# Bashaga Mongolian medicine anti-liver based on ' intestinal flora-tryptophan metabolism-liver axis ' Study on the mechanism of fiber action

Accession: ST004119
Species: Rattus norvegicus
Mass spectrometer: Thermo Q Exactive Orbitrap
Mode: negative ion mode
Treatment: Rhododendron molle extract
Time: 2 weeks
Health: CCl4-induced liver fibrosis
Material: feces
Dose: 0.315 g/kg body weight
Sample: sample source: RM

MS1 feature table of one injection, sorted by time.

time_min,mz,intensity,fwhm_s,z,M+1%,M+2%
10.89,383.3162,2.2e5,13,1,29,-
10.89,479.3584,1.4e5,6,-,-,-
10.89,589.4469,1.2e5,45,-,-,-
10.89,370.9442,1.1e5,60,-,-,-
10.89,129.0122,1.0e5,54,-,-,-
10.89,441.2672,1.0e5,21,-,-,-
10.89,427.1785,7.6e4,9,-,-,-
10.89,760.5170,6.4e4,39,-,-,-
10.89,527.3039,5.1e4,22,-,-,-
10.92,398.1315,5.4e5,6,1,18,29
10.92,521.2937,3.8e5,28,1,39,25
10.92,248.9600,3.7e5,15,-,-,-
10.92,195.9967,3.4e5,64,-,-,-
10.92,591.4622,2.6e5,34,-,-,-
10.92,316.9473,2.5e5,17,-,-,-
10.92,395.1524,2.2e5,9,1,17,-
10.92,356.0466,1.9e5,11,-,-,-
10.92,285.9667,1.8e5,43,-,-,-
10.92,353.9539,1.7e5,19,-,-,-
10.92,194.9049,1.7e5,17,-,-,-
10.92,180.9720,1.4e5,47,-,-,-
10.92,781.3040,1.3e5,6,-,-,-
10.92,209.0659,1.2e5,39,-,-,-
10.92,384.9350,1.2e5,15,-,-,-
10.92,399.1839,1.2e5,17,-,-,-
10.92,237.0610,1.1e5,34,-,-,-
10.92,452.9224,1.0e5,9,-,-,-
10.92,300.2621,9.9e4,15,-,-,-
10.92,469.2570,8.3e4,13,-,-,-
10.92,137.0092,8.2e4,15,-,-,-
10.92,575.4631,7.9e4,9,-,-,-
10.92,541.3195,7.7e4,15,-,-,-
10.92,533.2917,7.1e4,17,-,-,-
10.92,401.9248,7.0e4,56,-,-,-
10.92,408.1606,6.5e4,6,-,-,-
10.92,331.9721,5.8e4,15,-,-,-
10.92,137.9655,3.3e4,28,-,-,-
10.92,788.9734,3.2e4,30,-,-,-
10.96,549.3638,6.1e5,6,-,-,-
10.96,129.9745,6.0e5,112,-,-,-
10.96,531.2412,4.3e5,9,-,-,-
10.96,458.2942,4.0e5,11,-,-,-
10.96,602.2393,3.9e5,11,1,45,-
10.96,455.2101,3.4e5,9,-,-,-
10.96,115.9151,1.9e5,30,-,-,-
10.96,328.0517,1.7e5,17,-,-,-
10.96,146.9204,1.6e5,41,-,-,-
10.96,301.0328,1.6e5,15,-,-,-
10.96,329.0276,1.5e5,17,-,-,-
10.96,106.0397,1.5e5,15,-,-,-
10.96,333.9378,1.3e5,64,-,-,-
10.96,176.8423,1.3e5,24,-,-,-
10.96,488.3697,1.0e5,13,-,-,-
10.96,547.0702,9.9e4,17,-,-,-
10.96,573.2881,8.8e4,11,-,-,-
10.96,115.8861,8.3e4,26,-,-,-
10.96,116.8933,6.5e4,45,-,-,-
10.96,539.3390,6.4e4,36,-,-,-
10.96,153.0042,6.1e4,13,-,-,-
10.96,512.3058,5.8e4,15,-,-,-
10.96,303.0300,5.8e4,15,-,-,-
10.96,166.0215,5.2e4,28,-,-,-
11.00,575.2673,5.6e5,9,-,-,-
11.00,543.3300,1.9e5,15,-,-,-
11.00,437.2359,1.4e5,13,-,-,-
11.00,473.3628,1.0e5,19,-,-,-
11.00,560.3192,8.5e4,7,-,-,-
11.00,424.1553,6.2e4,11,-,-,-
11.00,117.0179,5.3e4,24,-,-,-
11.03,119.9456,1.8e5,109,-,-,-
11.03,467.3273,9.3e4,11,-,-,-
11.03,477.2673,4.2e4,22,-,-,-
11.07,299.2588,4.4e5,9,-,-,-
11.07,433.3318,3.9e5,9,-,-,-
11.07,354.3010,3.7e5,9,-,-,-
11.07,149.9933,3.6e5,62,-,-,-
11.07,137.0232,1.5e5,142,-,-,-
11.07,463.3787,1.0e5,15,-,-,-
11.07,115.9518,7.4e4,13,-,-,-
11.07,613.4435,5.0e4,13,-,-,-
11.07,376.8527,4.3e4,32,-,-,-
11.07,548.0713,3.4e4,13,-,-,-
11.10,417.3370,4.2e5,22,-,-,-
11.10,505.3741,3.9e5,9,-,-,-
11.10,199.9107,6.8e4,32,-,-,-
11.10,418.9149,6.0e4,26,-,-,-
11.10,282.9405,5.8e4,32,-,-,-
11.10,352.9050,5.1e4,32,-,-,-
11.10,340.8990,5.0e4,39,-,-,-
11.10,503.8927,4.7e4,6,-,-,-
11.10,102.9364,4.4e4,17,-,-,-
11.10,409.3314,4.2e4,15,-,-,-
11.10,130.0398,4.1e4,88,-,-,-
11.10,459.3472,4.1e4,6,-,-,-
11.10,426.3663,3.9e4,13,-,-,-
11.10,157.9695,3.9e4,24,-,-,-
11.14,350.9279,1.0e5,62,-,-,-
11.14,519.2776,9.9e4,17,-,-,-
11.14,387.9343,6.2e4,28,-,-,-
11.14,525.2877,5.4e4,9,-,-,-
11.14,457.2258,4.5e4,11,-,-,-
11.14,520.8831,3.4e4,24,-,-,-
11.14,507.2782,3.2e4,22,-,-,-
11.17,461.3633,1.8e5,19,1,31,-
11.17,412.2886,1.2e5,13,-,-,-
11.17,435.9053,5.7e4,13,-,-,-
11.17,426.8007,4.2e4,11,-,-,-
11.17,280.9748,3.8e4,39,-,-,-
11.17,484.3101,3.3e4,13,-,-,-
11.17,314.8342,3.0e4,11,-,-,-
11.21,549.3636,2.3e5,9,-,-,-
11.21,425.3631,1.6e5,15,-,-,-
11.21,514.1505,1.2e5,11,-,-,-
11.21,367.2638,1.0e5,6,-,-,-
11.21,367.1578,7.0e4,9,-,-,-
11.21,304.9367,3.4e4,45,-,-,-
11.25,313.2382,2.6e5,11,-,-,-
11.25,479.2832,1.5e5,34,-,-,-
11.25,191.1067,4.8e4,11,-,-,-
11.25,214.9526,4.5e4,41,-,-,-
11.25,359.1892,4.0e4,15,-,-,-
11.25,357.8892,4.0e4,39,-,-,-
11.25,116.9333,3.0e4,24,-,-,-
11.28,149.9932,6.1e5,13,-,-,-
11.28,567.4623,5.6e5,9,1,36,-
11.28,405.1734,5.1e5,9,1,34,-
11.28,667.3874,4.8e4,9,-,-,-
11.32,463.3426,5.2e5,11,1,32,-
11.32,402.3008,3.9e5,13,-,-,-
11.32,517.2620,1.9e5,11,1,34,-
11.32,485.3244,1.8e5,9,-,-,-
11.32,284.8409,1.5e5,34,1,28,-
11.32,295.9225,6.7e4,17,-,-,-
11.32,603.2417,6.1e4,9,-,-,-
11.32,324.2541,6.0e4,6,-,-,-
11.32,204.9238,4.9e4,28,-,-,-
11.32,487.2770,4.8e4,9,-,-,-
11.32,397.8132,4.3e4,17,-,-,-
11.35,499.3095,2.8e5,28,1,36,-
11.35,481.2987,1.4e5,24,1,36,-
11.35,535.2729,6.5e4,9,-,-,-
11.35,588.4663,5.3e4,11,-,-,-
11.35,669.5082,4.2e4,13,-,-,-
11.35,351.9619,3.7e4,15,-,-,-
11.39,380.3166,3.1e5,13,1,23,-
11.39,543.3355,1.3e5,15,-,-,-
11.39,429.3367,8.2e4,15,-,-,-
11.39,289.9020,5.1e4,47,-,-,-
11.39,266.9845,4.7e4,19,-,-,-
11.39,198.9331,3.4e4,26,-,-,-
11.43,314.8783,1.8e5,22,-,-,-
11.43,468.2419,1.3e5,9,-,-,-
11.43,399.8554,9.4e4,17,-,-,-
11.43,408.7905,9.1e4,19,-,-,-
11.43,269.2119,9.1e4,9,-,-,-
11.43,431.3116,7.6e4,15,-,-,-
11.43,121.9427,7.1e4,62,-,-,-
11.43,134.8875,6.0e4,13,-,-,-
11.43,220.8456,4.7e4,28,-,-,-
11.43,235.8433,3.7e4,26,-,-,-
11.46,201.8581,4.3e5,43,1,11,-
11.46,495.2782,3.7e5,15,1,33,-
11.46,222.8401,2.9e5,39,-,-,-
11.46,198.8635,1.9e5,43,-,-,-
11.46,323.8130,1.1e5,26,-,-,-
11.46,202.8564,1.0e5,28,-,-,-
11.46,484.8334,1.0e5,17,-,-,-
11.46,223.8402,9.5e4,34,-,-,-
11.46,310.8414,8.9e4,30,-,-,-
11.46,569.8105,6.5e4,19,-,-,-
11.46,481.3325,5.5e4,17,-,-,-
11.46,441.9336,4.5e4,26,-,-,-
11.46,493.7680,3.5e4,24,-,-,-
11.50,530.3092,3.0e5,9,-,-,-
11.50,236.8164,3.0e5,28,-,-,-
11.50,253.7934,1.9e5,11,-,-,-
11.50,155.8645,1.4e5,24,-,-,-
11.50,232.8249,1.3e5,24,-,-,-
11.50,199.8501,1.3e5,54,1,17,-
11.50,255.7906,1.1e5,15,-,-,-
11.50,202.9054,1.1e5,54,-,-,-
11.50,596.2865,8.9e4,9,-,-,-
11.50,227.9059,7.9e4,26,-,-,-
11.50,467.3182,7.8e4,26,-,-,-
11.50,237.8167,7.7e4,15,-,-,-
11.50,120.8953,6.7e4,15,-,-,-
11.50,563.5031,5.4e4,15,-,-,-
11.50,525.3245,5.1e4,9,-,-,-
11.50,527.3404,4.4e4,28,-,-,-
11.50,571.4362,4.4e4,9,-,-,-
11.53,545.2570,4.5e5,9,1,37,-
11.53,490.1508,3.1e5,9,-,-,-
11.53,497.2940,2.4e5,13,1,41,-
11.53,513.3196,2.4e5,6,-,-,-
11.53,235.8194,2.1e5,17,-,-,-
11.53,118.8983,1.8e5,11,-,-,-
11.53,138.8888,1.8e5,15,-,-,-
11.53,153.8674,1.8e5,24,-,-,-
11.53,600.5204,1.7e5,21,-,-,-
11.53,528.2416,1.6e5,9,-,-,-
11.53,218.8241,1.6e5,11,-,-,-
11.53,197.8071,1.4e5,13,-,-,-
11.53,230.9005,1.3e5,45,-,-,-
11.53,115.9526,9.6e4,80,-,-,-
11.53,384.2362,9.0e4,9,-,-,-
11.53,152.8855,8.3e4,13,-,-,-
11.53,194.9050,8.2e4,13,-,-,-
11.53,199.8042,7.6e4,9,-,-,-
11.53,435.3475,6.4e4,9,-,-,-
11.53,245.9028,5.9e4,9,-,-,-
11.57,150.8884,3.2e5,11,-,-,-
11.57,431.1890,2.3e5,11,-,-,-
11.57,589.4462,1.0e5,39,-,-,-
11.57,295.2274,7.4e4,11,-,-,-
11.57,459.8570,6.8e4,28,-,-,-
11.57,332.9316,6.4e4,32,-,-,-
11.57,134.8520,3.1e4,39,-,-,-
11.57,219.8244,3.0e4,17,-,-,-
11.60,617.5101,6.2e5,13,1,35,14
11.60,428.3164,4.3e5,13,1,31,-
11.60,218.8757,1.4e5,17,-,-,-
11.60,106.0397,1.3e5,15,-,-,-
11.60,128.9272,7.9e4,13,-,-,-
11.60,167.9307,6.7e4,6,-,-,-
11.60,160.9343,6.3e4,11,-,-,-
11.60,270.7783,5.7e4,21,-,-,-
11.60,393.8427,3.7e4,47,-,-,-
11.64,142.9277,4.4e5,73,-,-,-
11.64,115.9235,3.6e5,36,-,-,-
11.64,118.9255,3.4e5,47,-,-,-
11.64,102.9306,3.3e5,32,-,-,-
11.64,146.9206,2.9e5,43,-,-,-
11.64,115.9227,2.8e5,28,-,-,-
11.64,353.1633,2.5e5,9,-,-,-
11.64,133.9223,2.3e5,30,-,-,-
11.64,328.0518,1.8e5,13,-,-,-
11.64,177.9075,1.3e5,15,-,-,-
11.64,367.9178,1.1e5,52,-,-,-
11.64,523.0701,6.8e4,9,-,-,-
11.64,541.2831,5.6e4,9,-,-,-
11.64,598.5160,3.5e4,17,-,-,-
11.68,445.3680,1.7e5,11,-,-,-
11.68,115.9532,1.1e5,43,-,-,-
11.68,544.8345,5.5e4,36,-,-,-
11.68,134.9204,5.4e4,24,-,-,-
11.68,326.8341,4.8e4,15,-,-,-
11.71,371.8607,1.8e5,54,-,-,-
11.71,456.8383,1.7e5,24,-,-,-
11.71,314.8784,1.6e5,9,-,-,-
11.71,286.8834,1.3e5,45,-,-,-
11.71,484.8336,1.3e5,9,-,-,-
11.71,202.8565,1.1e5,9,-,-,-
11.71,374.8792,1.0e5,54,-,-,-
11.71,541.8159,8.2e4,11,-,-,-
11.71,355.3217,6.5e4,13,-,-,-
11.71,200.9539,4.9e4,32,-,-,-
11.71,764.8997,4.6e4,54,-,-,-
11.71,629.8112,4.5e4,11,-,-,-
11.71,365.1787,3.9e4,11,-,-,-
11.75,482.3484,5.4e5,9,1,33,-
11.75,394.3321,5.4e5,15,1,22,-
11.75,465.3578,5.1e5,9,1,32,-
11.75,519.2777,3.8e5,9,-,-,-
11.75,507.3144,3.6e5,21,1,32,-
11.75,457.3276,2.6e5,17,-,-,-
11.75,455.3290,2.3e5,9,-,-,-
11.75,178.8427,1.5e5,34,-,-,-
11.75,186.9105,1.0e5,13,-,-,-
11.75,626.7930,7.1e4,49,-,-,-
11.75,550.2814,5.5e4,56,-,-,-
11.75,537.8723,5.3e4,19,-,-,-
11.78,162.9126,5.6e5,47,1,14,-
11.78,105.9590,4.9e5,26,-,-,-
11.78,494.2574,4.1e5,9,-,-,-
11.78,379.1790,4.0e5,15,-,-,-
11.78,525.2670,3.8e5,6,-,-,-
11.78,248.9214,2.6e5,19,-,-,-
11.78,573.4515,2.0e5,21,1,38,-
11.78,653.5100,1.9e5,19,1,43,-
11.78,615.4939,1.9e5,9,-,-,-
11.78,483.2421,1.6e5,11,-,-,-
11.78,163.9108,1.6e5,34,-,-,-
11.78,762.5344,1.5e5,13,1,41,-
11.78,523.3091,1.3e5,17,-,-,-
11.78,180.8411,1.3e5,26,-,-,-
11.78,166.0216,1.3e5,21,-,-,-
11.78,409.2259,1.1e5,15,-,-,-
11.78,537.3246,9.0e4,13,-,-,-
11.78,745.5459,8.6e4,13,-,-,-
11.78,652.4415,8.1e4,17,-,-,-
11.78,173.9646,7.8e4,15,-,-,-
11.78,180.9993,7.6e4,28,-,-,-
11.78,588.4649,7.6e4,15,-,-,-
11.78,265.1476,7.5e4,9,-,-,-
11.78,178.8391,5.7e4,28,-,-,-
11.78,507.2770,3.5e4,17,-,-,-
11.82,249.9965,4.5e5,15,-,-,-
11.82,146.9586,1.6e5,19,-,-,-
11.82,147.9617,1.4e5,24,-,-,-
11.82,400.1473,1.2e5,17,-,-,-
11.82,130.9277,1.1e5,43,-,-,-
11.82,167.9306,7.3e4,11,-,-,-
11.82,245.0022,7.2e4,28,-,-,-
11.82,313.1641,6.3e4,13,-,-,-
11.82,101.9795,5.8e4,9,-,-,-
11.82,147.0118,3.5e4,15,-,-,-
11.85,115.8862,1.5e5,17,-,-,-
11.85,221.8739,9.0e4,32,-,-,-
11.85,654.4578,9.0e4,26,1,37,-
11.85,590.4495,3.0e4,24,-,-,-
11.89,521.2573,5.2e5,11,1,28,-
11.89,121.0282,4.9e5,15,1,6,-
11.89,216.8796,3.5e5,15,-,-,-
11.89,160.0239,3.3e5,34,-,-,-
11.89,264.9443,2.7e5,19,-,-,-
11.89,328.0518,2.2e5,13,-,-,-
11.89,226.9085,1.9e5,19,-,-,-
11.89,218.8757,1.8e5,13,-,-,-
11.89,182.9184,1.5e5,17,-,-,-
11.89,259.9501,1.2e5,32,-,-,-
11.89,145.9255,1.0e5,56,-,-,-
11.89,202.9282,9.8e4,21,-,-,-
11.89,216.9439,9.7e4,15,-,-,-
11.89,176.8423,9.6e4,17,-,-,-
11.89,184.9140,7.8e4,13,-,-,-
11.89,223.8717,7.0e4,28,-,-,-
11.89,606.2338,6.9e4,11,-,-,-
11.89,779.5616,6.9e4,13,-,-,-
11.89,463.1595,6.6e4,11,-,-,-
11.89,146.9175,5.9e4,19,-,-,-
11.89,636.4468,3.9e4,15,-,-,-
11.89,236.9491,3.5e4,24,-,-,-
11.89,613.4435,3.5e4,17,-,-,-
11.89,220.8723,3.0e4,32,-,-,-
11.89,161.8834,3.0e4,30,-,-,-
11.93,126.9037,5.5e5,56,-,-,-
11.93,137.0092,3.1e5,56,-,-,-
11.93,525.3250,2.8e5,11,1,39,-
11.93,356.0467,2.4e5,13,-,-,-
11.93,115.9245,2.1e5,17,-,-,-
11.93,431.1891,1.4e5,17,-,-,-
11.93,452.8956,1.0e5,24,-,-,-
11.93,204.9312,9.5e4,30,-,-,-
11.93,374.2002,8.5e4,9,-,-,-
11.93,480.2868,7.3e4,30,-,-,-
11.93,158.9380,6.8e4,13,-,-,-
11.93,163.0250,6.4e4,9,-,-,-
11.93,136.9731,6.4e4,21,-,-,-
11.93,115.9268,6.3e4,19,-,-,-
11.93,149.0092,6.2e4,26,-,-,-
11.93,573.4842,5.4e4,15,-,-,-
11.93,188.9487,3.4e4,36,-,-,-
11.96,297.9649,8.4e4,13,-,-,-
11.96,500.3704,8.0e4,13,-,-,-
11.96,171.9094,5.7e4,19,-,-,-
12.00,145.9176,5.5e4,28,-,-,-
12.03,656.4731,1.1e5,15,-,-,-
12.03,592.4654,1.1e5,30,-,-,-
12.03,268.7788,5.8e4,54,-,-,-
12.03,115.8867,5.3e4,13,-,-,-
12.03,244.8483,5.1e4,13,-,-,-
12.03,458.3720,4.1e4,6,-,-,-
12.03,510.2964,3.9e4,9,-,-,-
12.07,309.1739,3.3e5,13,1,16,-
12.07,593.4779,2.4e5,11,1,45,-
12.07,369.1735,1.9e5,9,1,27,-
12.07,517.0561,1.5e5,11,-,-,-
12.07,596.2869,1.2e5,15,-,-,-
12.07,515.0594,1.1e5,13,-,-,-
12.07,633.5054,6.1e4,11,-,-,-
12.07,394.1512,4.4e4,9,-,-,-
12.07,557.3148,4.3e4,11,-,-,-
12.07,676.4388,3.9e4,15,-,-,-
12.07,541.3196,3.4e4,13,-,-,-
12.11,681.2642,3.7e4,9,-,-,-
12.11,935.2274,3.1e4,11,-,-,-
12.14,519.2412,1.2e5,15,-,-,-
12.14,680.2948,6.1e4,11,-,-,-
12.14,596.9637,3.6e4,17,-,-,-
12.18,407.1891,2.4e5,9,-,-,-
12.18,525.2887,2.3e5,15,1,41,-
12.18,397.3319,1.8e5,11,-,-,-
12.18,510.3407,1.2e5,15,-,-,-
12.18,589.4791,7.8e4,9,-,-,-
12.18,765.2715,5.0e4,6,-,-,-
12.18,493.3507,5.0e4,11,-,-,-
12.18,615.4942,4.6e4,15,-,-,-
12.21,499.3096,5.8e5,30,1,33,-
12.21,551.3042,2.8e5,11,1,44,-
12.21,575.4636,2.8e5,11,1,44,-
12.21,600.5207,2.6e5,15,1,34,-
12.21,497.2575,2.5e5,11,1,39,-
12.21,904.8533,2.2e5,11,1,18,91
12.21,908.8482,1.5e5,11,-,-,-
12.21,902.8556,1.4e5,11,-,-,-
12.21,584.2868,1.1e5,28,1,32,-
12.21,536.3563,1.1e5,13,1,39,-
12.21,341.2695,1.0e5,7,-,-,-
12.21,603.4946,1.0e5,13,1,27,-
12.21,706.3105,8.4e4,9,-,-,-
